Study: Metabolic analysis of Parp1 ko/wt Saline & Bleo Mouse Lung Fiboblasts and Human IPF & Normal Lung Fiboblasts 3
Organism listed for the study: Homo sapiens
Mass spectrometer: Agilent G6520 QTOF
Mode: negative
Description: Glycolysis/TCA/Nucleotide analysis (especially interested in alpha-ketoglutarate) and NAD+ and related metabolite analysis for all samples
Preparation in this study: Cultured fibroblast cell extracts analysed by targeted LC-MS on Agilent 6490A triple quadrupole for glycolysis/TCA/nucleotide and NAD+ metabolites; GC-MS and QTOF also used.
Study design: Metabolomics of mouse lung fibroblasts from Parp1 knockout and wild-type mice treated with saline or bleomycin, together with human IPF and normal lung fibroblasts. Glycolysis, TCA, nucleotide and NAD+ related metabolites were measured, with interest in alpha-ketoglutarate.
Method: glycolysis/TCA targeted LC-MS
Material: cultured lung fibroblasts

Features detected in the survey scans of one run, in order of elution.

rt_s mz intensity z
450 201.035 4.7e2 -
450 276.049 4.6e2 -
451 435.083 1.1e3 -
451 388.816 6.5e2 -
451 314.908 4.6e2 -
453 897.017 9.9e2 -
453 935.962 6.9e2 -
453 225.079 6.5e2 -
453 136.891 5.9e2 -
454 357.931 9.3e2 -
454 269.245 7.3e2 -
454 136.933 6.3e2 -
454 303.232 5.9e2 -
454 158.124 5.5e2 -
454 866.005 5.4e2 -
454 1005.006 5.1e2 -
455 1007.995 9.3e2 -
455 449.097 6.1e2 -
456 152.932 7.2e2 -
456 469.942 6.5e2 -
456 593.978 6.2e2 -
456 1034.990 5.3e2 -
457 177.040 7.6e2 -
457 332.917 5.8e2 -
457 211.066 5.4e2 -
457 276.932 4.8e2 -
457 1090.040 4.7e2 -
458 249.974 7.0e2 -
458 129.092 5.3e2 -
460 257.923 6.2e2 -
460 138.019 5.3e2 -
460 388.821 5.3e2 -
461 262.059 8.0e2 -
461 209.070 7.1e2 -
462 232.925 6.2e2 -
462 1006.980 6.1e2 -
462 1080.004 4.8e2 -
463 380.990 6.5e2 -
463 481.964 6.3e2 -
463 387.014 5.4e2 -
463 130.992 4.7e2 -
464 897.023 7.2e2 -
464 417.072 7.2e2 -
464 280.975 5.4e2 -
464 187.093 4.9e2 -
465 269.246 8.1e2 -
466 150.933 8.1e2 -
466 340.990 6.8e2 -
466 365.026 5.0e2 -
466 1032.006 4.7e2 -
468 177.034 6.1e2 -
468 858.976 5.4e2 -
469 279.230 6.2e2 -
469 325.013 6.0e2 -
470 171.101 6.2e2 -
470 311.166 6.0e2 -
470 265.147 5.1e2 -
472 274.051 1.1e3 -
472 1046.013 8.1e2 -
472 150.931 6.4e2 -
473 969.000 1.0e3 -
473 174.991 9.2e2 -
473 1176.240 7.1e2 -
473 709.939 6.0e2 -
473 994.028 5.6e2 -
473 201.034 5.6e2 -
473 725.520 5.1e2 -
474 176.989 9.0e2 -
474 250.038 5.3e2 -
475 235.181 8.8e2 -
475 441.332 8.1e2 -
475 286.102 5.1e2 -
475 265.152 4.9e2 -
476 142.020 6.3e2 -
476 116.072 5.7e2 -
477 257.927 5.4e2 -
477 388.814 4.9e2 -
477 197.061 4.7e2 -
478 1008.005 8.6e2 -
479 603.958 8.2e2 -
479 201.039 6.2e2 -
479 136.934 4.7e2 -
480 1046.004 8.6e2 -
480 387.017 7.5e2 -
480 152.932 7.1e2 -
480 785.975 5.8e2 -
480 262.063 5.4e2 -
480 150.937 5.3e2 -
480 935.971 5.3e2 -
480 1043.039 4.8e2 -
481 715.970 9.7e2 -
481 481.963 6.1e2 -
482 345.087 6.7e2 -
482 130.991 5.4e2 -
482 386.815 5.4e2 -
484 209.935 4.6e2 -
485 249.973 6.2e2 -
485 322.964 5.4e2 -
485 1005.016 4.6e2 -
488 269.243 8.5e2 -
